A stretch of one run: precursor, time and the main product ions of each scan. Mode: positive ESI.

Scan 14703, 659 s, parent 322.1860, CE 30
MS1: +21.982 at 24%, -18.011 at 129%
60.5361 100
160.6761 97

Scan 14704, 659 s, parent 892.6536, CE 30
155.7045 46
184.0732 100
191.6282 68
322.7628 45
540.2481 54

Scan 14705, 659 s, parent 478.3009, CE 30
55.5080 54
88.1118 100
103.6081 49
168.8848 57
254.5664 56
363.2749 48

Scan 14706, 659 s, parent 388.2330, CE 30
88.1123 100
97.0644 55
187.8266 57
348.9602 54
367.4013 51

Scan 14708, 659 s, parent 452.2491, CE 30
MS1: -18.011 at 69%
65.8883 95
69.3976 84
146.6577 97
415.7580 100

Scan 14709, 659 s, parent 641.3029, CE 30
166.2858 79
356.6109 81
512.2706 100

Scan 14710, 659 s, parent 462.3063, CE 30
51.1354 86
85.2739 99
86.7820 100
141.0760 97
161.0295 99

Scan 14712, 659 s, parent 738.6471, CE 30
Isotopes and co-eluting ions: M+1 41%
184.0730 100
191.2293 4
372.8450 4
553.3068 5
612.6809 5

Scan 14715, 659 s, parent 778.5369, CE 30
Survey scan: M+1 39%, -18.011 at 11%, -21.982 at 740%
128.0255 92
174.0785 86
477.2161 98
778.5288 100

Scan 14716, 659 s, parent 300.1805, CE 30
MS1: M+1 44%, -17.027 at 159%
56.6679 100
83.0932 89
106.3776 86
254.5515 99

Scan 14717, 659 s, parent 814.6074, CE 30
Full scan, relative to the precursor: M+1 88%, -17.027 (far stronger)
170.0579 15
184.0741 41
253.9615 13
587.5031 100
718.6713 12

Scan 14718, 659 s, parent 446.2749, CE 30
65.1101 82
88.1122 100
103.3648 91
108.0364 97
171.6525 82
368.3668 95

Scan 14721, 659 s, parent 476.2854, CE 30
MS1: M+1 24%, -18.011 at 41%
67.2362 78
69.7253 85
72.8340 100
74.1958 77
85.7778 100
101.8614 81
223.2830 84
441.2108 80

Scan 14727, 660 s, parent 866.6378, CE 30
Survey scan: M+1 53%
184.0731 100
808.5892 4

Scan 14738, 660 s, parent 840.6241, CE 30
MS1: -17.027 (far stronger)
91.1158 33
135.0301 36
159.8162 32
168.9602 35
184.0740 100
232.1041 34
423.4542 35
524.3104 37

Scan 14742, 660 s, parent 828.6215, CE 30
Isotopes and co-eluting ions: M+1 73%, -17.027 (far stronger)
184.0736 100
265.0269 29
444.4249 35
648.4085 31
702.1326 29
738.3466 32

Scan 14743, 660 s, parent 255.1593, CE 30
74.0210 74
107.0857 73
185.9183 76
195.1378 100

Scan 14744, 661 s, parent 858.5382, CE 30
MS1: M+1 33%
140.8947 23
162.9554 100
208.0191 25
209.0962 26
799.4722 74

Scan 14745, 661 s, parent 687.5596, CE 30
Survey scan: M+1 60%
102.1273 100
127.9539 11
330.1446 12
399.8221 11

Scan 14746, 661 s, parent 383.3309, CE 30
51.9944 31
82.0626 45
239.8653 30
240.8252 37
273.8183 32
383.3295 100

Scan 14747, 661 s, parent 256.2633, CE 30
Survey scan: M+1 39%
225.7557 22
239.0344 25
256.2632 100

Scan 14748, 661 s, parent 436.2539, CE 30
95.8861 72
99.0437 94
149.0235 100
159.0380 78
213.1116 80
264.9751 81
364.9826 84

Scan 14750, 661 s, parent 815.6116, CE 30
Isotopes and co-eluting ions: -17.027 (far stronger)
184.0744 100
323.1665 39
380.0879 41
588.5098 45
642.6049 62

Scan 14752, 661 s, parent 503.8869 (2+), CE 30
120.6230 100
328.7405 81

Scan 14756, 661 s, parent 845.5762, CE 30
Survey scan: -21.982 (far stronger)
89.1053 21
157.0093 18
162.9559 20
184.0735 100
307.1205 24
333.1201 23
350.1119 26
615.8696 21
710.5619 22

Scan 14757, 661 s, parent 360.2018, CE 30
102.8977 82
108.1182 100
203.0657 84
328.9179 87

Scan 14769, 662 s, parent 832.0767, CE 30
124.9999 4
146.9817 46
184.0522 4
184.0731 100
185.0768 6
237.7421 3
250.1631 3
524.3168 9
626.5231 7
647.5034 10
648.5052 46
649.5084 14
659.5020 20
660.5070 8
737.2774 3
772.4911 12
773.4844 4
783.4934 9

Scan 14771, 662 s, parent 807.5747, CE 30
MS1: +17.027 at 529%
86.0962 3
184.0733 100

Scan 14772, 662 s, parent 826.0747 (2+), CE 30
184.0731 100
185.0773 22
186.0776 29
186.2445 5
187.0813 12
360.8298 5
391.5299 5
526.3229 5
647.5024 10
660.5018 6
842.5644 5
843.5709 6

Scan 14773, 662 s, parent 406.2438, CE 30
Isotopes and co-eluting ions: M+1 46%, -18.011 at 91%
71.2245 97
88.4858 72
97.7197 94
114.1298 100
123.3019 86
249.4513 83

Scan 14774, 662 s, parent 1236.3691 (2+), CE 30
184.0730 100
524.3177 8
633.2900 6
659.5007 12
660.5057 12
730.4873 8
783.4879 9
830.5997 7
842.5670 11
843.5803 14

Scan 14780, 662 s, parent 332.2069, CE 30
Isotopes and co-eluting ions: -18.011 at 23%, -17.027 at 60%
65.9048 99
68.9101 91
79.3810 98
124.2705 100

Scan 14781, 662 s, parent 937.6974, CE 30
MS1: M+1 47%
106.0334 3
184.0733 100
300.0139 8
301.0134 6
302.0075 4
313.3057 3
524.3135 7
820.5809 7

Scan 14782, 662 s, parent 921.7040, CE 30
184.0734 100
283.5526 37
286.3507 32
297.8035 29

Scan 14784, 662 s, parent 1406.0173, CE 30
184.0737 100
253.2750 32
407.8531 28
971.4137 30
1099.9698 36

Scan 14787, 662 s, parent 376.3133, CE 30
57.0117 71
61.0277 68
92.9684 73
97.0649 77
283.6919 64
301.0948 70
376.3145 100

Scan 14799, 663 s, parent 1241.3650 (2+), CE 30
184.0732 100
185.0760 6
205.3816 3
257.1191 3
518.3621 6
524.3141 14
637.5190 3
659.5012 30
660.5045 9
783.4982 20
784.4921 8
820.5898 15
821.5872 7
842.5631 24
843.5692 13
844.5903 4
884.4022 3

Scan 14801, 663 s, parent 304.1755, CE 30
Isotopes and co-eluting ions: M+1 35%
50.8995 94
126.6504 100
239.6253 97

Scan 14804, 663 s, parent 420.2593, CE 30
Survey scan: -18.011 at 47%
52.3032 93
60.0397 93
125.7558 100
233.0661 92
249.0920 96

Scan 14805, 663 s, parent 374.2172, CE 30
57.3989 87
80.3719 100
82.1271 77
272.5479 73

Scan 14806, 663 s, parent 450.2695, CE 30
50.2527 80
74.7591 89
104.3095 100
105.5529 91
113.1265 92
125.7225 86
191.8698 81
333.5904 99

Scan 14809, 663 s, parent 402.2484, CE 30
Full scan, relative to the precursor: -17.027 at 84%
58.4131 91
113.2357 100

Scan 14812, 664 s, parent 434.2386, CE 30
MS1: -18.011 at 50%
67.1859 82
171.2693 100
188.9525 79
250.6481 87
360.1561 79

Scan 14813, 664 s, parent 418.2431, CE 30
61.4031 90
74.2385 90
85.6503 79
128.1446 100
390.9508 93

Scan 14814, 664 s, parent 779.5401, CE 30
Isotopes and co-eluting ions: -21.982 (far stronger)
121.3604 100
183.4312 90
339.9501 97

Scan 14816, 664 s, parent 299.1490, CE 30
119.6759 92
121.5102 87
158.1974 100

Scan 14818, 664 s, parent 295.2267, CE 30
75.3378 90
75.4752 100
95.5387 86
112.0862 89
170.0174 89
244.3336 85

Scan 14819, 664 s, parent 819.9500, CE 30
86.0963 3
184.0734 100

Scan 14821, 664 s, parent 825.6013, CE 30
102.0550 13
125.0005 4
184.0732 100
185.0763 28
186.0775 37
187.0823 6
271.7736 5

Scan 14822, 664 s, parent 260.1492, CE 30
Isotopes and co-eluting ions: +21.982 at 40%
59.6091 95
60.7825 100
75.6151 90
123.7303 94
127.4000 94
190.4322 91

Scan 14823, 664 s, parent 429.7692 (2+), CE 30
233.7667 35
300.1260 31
341.1783 100
518.3609 63

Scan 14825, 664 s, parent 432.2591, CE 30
64.4355 83
78.0679 70
134.4554 84
142.6771 84
155.9588 78
175.8398 100

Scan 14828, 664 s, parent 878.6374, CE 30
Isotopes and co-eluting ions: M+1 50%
184.0732 100
820.5842 7

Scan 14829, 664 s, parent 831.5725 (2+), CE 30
169.0536 3
184.0731 100
353.3072 3
413.3947 2
428.1881 2
518.3598 5
524.3163 11
637.5198 4
647.4998 5
648.5057 25
659.5002 26
660.5038 10
710.4160 3
772.5042 10
783.4942 12
784.4985 6
820.5908 4
831.5743 9
842.5667 15
843.5751 5

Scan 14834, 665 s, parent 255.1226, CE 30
50.9473 99
54.3567 90
96.6151 81
140.1494 100
174.7873 88

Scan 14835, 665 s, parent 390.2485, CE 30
61.9030 14
115.5336 14
149.0233 100
150.2694 14
159.3126 15
236.0937 15
369.5842 17

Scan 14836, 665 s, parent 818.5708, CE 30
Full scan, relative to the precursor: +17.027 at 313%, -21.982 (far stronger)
86.0967 33
101.0019 9
146.9818 100
184.0731 79
190.8584 8
263.2869 8
470.4093 8
553.2621 8
613.5156 29
635.4988 98
759.4921 45
818.5634 19

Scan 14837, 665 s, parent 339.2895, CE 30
73.4179 100
84.8348 92
110.8746 93

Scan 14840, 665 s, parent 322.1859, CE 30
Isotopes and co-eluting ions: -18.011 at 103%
91.0128 84
132.8482 100
162.1273 95
163.9170 84

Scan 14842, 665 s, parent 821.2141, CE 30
86.0963 3
184.0733 100
185.0766 4

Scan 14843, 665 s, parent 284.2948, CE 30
62.0172 38
101.0327 36
148.1728 38
284.2944 100

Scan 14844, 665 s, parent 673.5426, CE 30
76.4226 35
88.1120 100
118.2827 37
138.3497 34
208.7009 29
231.2616 33
245.6689 33
279.1094 35

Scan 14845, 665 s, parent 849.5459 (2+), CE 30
184.0736 36
187.9334 16
222.7245 18
518.3624 71
524.3143 100
525.3143 37
537.2733 20
970.2186 20
1105.4720 21

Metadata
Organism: Caenorhabditis elegans
MS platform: Thermo Orbitrap ID-X Tribrid
Genotype: wild type
Material: whole worms (day 1 adults)
Time: day 1 adult
Method: positive mode lipidomics, C18
Medium: NGM plates with OP50, 51 mM NaCl
Sample: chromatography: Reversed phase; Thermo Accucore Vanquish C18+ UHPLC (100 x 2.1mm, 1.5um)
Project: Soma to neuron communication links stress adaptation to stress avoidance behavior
